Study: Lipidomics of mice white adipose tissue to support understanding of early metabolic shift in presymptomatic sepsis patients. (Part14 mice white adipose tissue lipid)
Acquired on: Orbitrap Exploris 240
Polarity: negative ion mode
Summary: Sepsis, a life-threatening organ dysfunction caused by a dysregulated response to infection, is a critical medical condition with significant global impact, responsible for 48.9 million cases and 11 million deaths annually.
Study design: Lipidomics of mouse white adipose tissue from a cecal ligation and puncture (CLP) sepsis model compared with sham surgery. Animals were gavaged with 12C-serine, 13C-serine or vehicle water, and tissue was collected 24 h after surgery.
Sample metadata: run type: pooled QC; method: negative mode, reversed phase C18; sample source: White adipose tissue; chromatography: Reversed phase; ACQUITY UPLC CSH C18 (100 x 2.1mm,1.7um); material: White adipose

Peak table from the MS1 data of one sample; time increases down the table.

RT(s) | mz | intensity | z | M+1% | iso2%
634 | 1069.143 | 6.2e5 | - | - | -
634 | 315.057 | 4.4e5 | - | - | -
634 | 1237.145 | 4.2e5 | - | - | -
634 | 1129.113 | 3.9e5 | - | - | -
634 | 1093.239 | 2.6e6 | - | - | -
634 | 1046.239 | 1.9e6 | 1 | 47 | 21
634 | 1021.219 | 1.9e6 | - | - | -
634 | 803.196 | 1.4e6 | 1 | 59 | -
634 | 1070.145 | 6.8e5 | - | - | -
634 | 1146.090 | 6.5e5 | - | - | -
634 | 256.318 | 6.5e5 | - | - | -
634 | 256.568 | 6.3e5 | - | - | -
634 | 1131.126 | 6.2e5 | - | - | -
634 | 1059.231 | 5.3e5 | - | - | -
634 | 1061.231 | 5.0e5 | - | - | -
634 | 1108.177 | 3.7e5 | - | - | -
634 | 1153.129 | 3.6e5 | - | - | -
635 | 298.047 | 2.2e6 | - | - | -
635 | 299.043 | 1.5e6 | - | - | -
635 | 203.074 | 8.2e5 | - | - | -
635 | 317.072 | 7.3e5 | - | - | -
635 | 1146.198 | 5.3e5 | - | - | -
635 | 1130.119 | 4.8e5 | - | - | -
635 | 227.492 | 4.5e5 | - | - | -
635 | 1121.135 | 4.5e5 | - | - | -
635 | 257.067 | 4.3e5 | - | - | -
635 | 391.091 | 3.9e5 | - | - | -
636 | 203.087 | 2.5e6 | - | - | -
636 | 1050.252 | 1.1e6 | - | - | -
636 | 1043.174 | 9.5e5 | 1 | 78 | 60
636 | 1079.171 | 7.9e5 | - | - | -
636 | 1025.032 | 5.0e5 | - | - | -
636 | 731.176 | 4.9e5 | - | - | -
636 | 1235.147 | 3.6e5 | - | - | -
636 | 1094.241 | 2.3e6 | - | - | -
636 | 743.543 | 1.4e6 | - | - | -
636 | 834.527 | 1.3e6 | - | - | -
636 | 1029.169 | 1.2e6 | - | - | -
636 | 729.177 | 1.1e6 | - | - | -
636 | 951.143 | 1.1e6 | 1 | 92 | -
636 | 1080.171 | 9.9e5 | 1 | 83 | -
636 | 203.082 | 8.1e5 | - | - | -
636 | 1034.246 | 8.1e5 | - | - | -
636 | 1145.087 | 7.7e5 | - | - | -
636 | 1164.122 | 7.0e5 | - | - | -
636 | 256.817 | 6.3e5 | - | - | -
636 | 1168.119 | 5.9e5 | - | - | -
636 | 1137.248 | 5.9e5 | - | - | -
636 | 1060.232 | 5.5e5 | - | - | -
636 | 1123.137 | 5.5e5 | - | - | -
636 | 1167.121 | 4.9e5 | - | - | -
636 | 1174.151 | 4.1e5 | - | - | -
636 | 243.053 | 3.9e5 | - | - | -
637 | 896.497 | 8.7e5 | 1 | 55 | -
637 | 818.591 | 6.6e5 | - | - | -
637 | 964.484 | 5.7e5 | - | - | -
638 | 594.123 | 4.4e5 | - | - | -
638 | 902.513 | 3.9e5 | - | - | -
638 | 805.195 | 9.0e5 | 1 | 41 | -
639 | 1026.145 | 1.8e6 | - | - | -
639 | 951.233 | 9.1e5 | 1 | 84 | 75
639 | 835.530 | 5.6e5 | - | - | -
639 | 744.545 | 4.6e5 | - | - | -
639 | 965.488 | 3.7e5 | - | - | -
639 | 958.123 | 3.6e5 | - | - | -
640 | 1139.237 | 5.3e5 | 1 | 59 | -
640 | 1138.247 | 3.9e5 | - | - | -
640 | 644.106 | 3.5e5 | - | - | -
640 | 505.052 | 4.4e5 | - | - | -
641 | 742.539 | 3.3e6 | - | - | -
641 | 801.126 | 7.6e5 | - | - | -
641 | 1025.366 | 6.0e5 | - | - | -
641 | 1166.122 | 5.1e5 | - | - | -
641 | 983.217 | 3.9e5 | 1 | 64 | -
642 | 641.107 | 1.7e6 | 1 | 54 | 42
642 | 880.124 | 8.1e5 | - | - | -
642 | 892.177 | 7.3e5 | - | - | -
642 | 891.176 | 7.3e5 | - | - | -
642 | 802.127 | 6.7e5 | - | - | -
642 | 954.231 | 4.9e5 | - | - | -
642 | 1023.206 | 3.6e5 | - | - | -
642 | 1090.124 | 3.5e5 | - | - | -
642 | 1108.108 | 3.6e6 | - | - | -
642 | 945.182 | 3.7e5 | - | - | -
643 | 1175.172 | 5.2e5 | 1 | 99 | -
643 | 949.164 | 4.0e5 | 1 | 77 | -
644 | 1124.170 | 2.7e6 | 1 | 101 | -
645 | 876.145 | 2.1e6 | - | - | -
645 | 1127.173 | 1.5e6 | 1 | 55 | -
645 | 792.553 | 6.7e5 | 1 | 55 | -
645 | 898.152 | 6.5e5 | 1 | 44 | 14
645 | 881.121 | 3.9e5 | - | - | -
645 | 943.185 | 3.3e5 | 1 | 79 | -
645 | 1011.201 | 2.9e6 | 1 | 89 | 82
645 | 877.134 | 2.0e6 | 1 | 79 | 63
646 | 803.104 | 2.0e6 | 1 | 76 | 65
646 | 1119.137 | 1.4e6 | 1 | 51 | -
647 | 875.145 | 2.5e6 | - | - | -
647 | 1109.107 | 2.1e6 | 1 | 68 | -
648 | 1003.169 | 3.8e5 | 1 | 73 | -
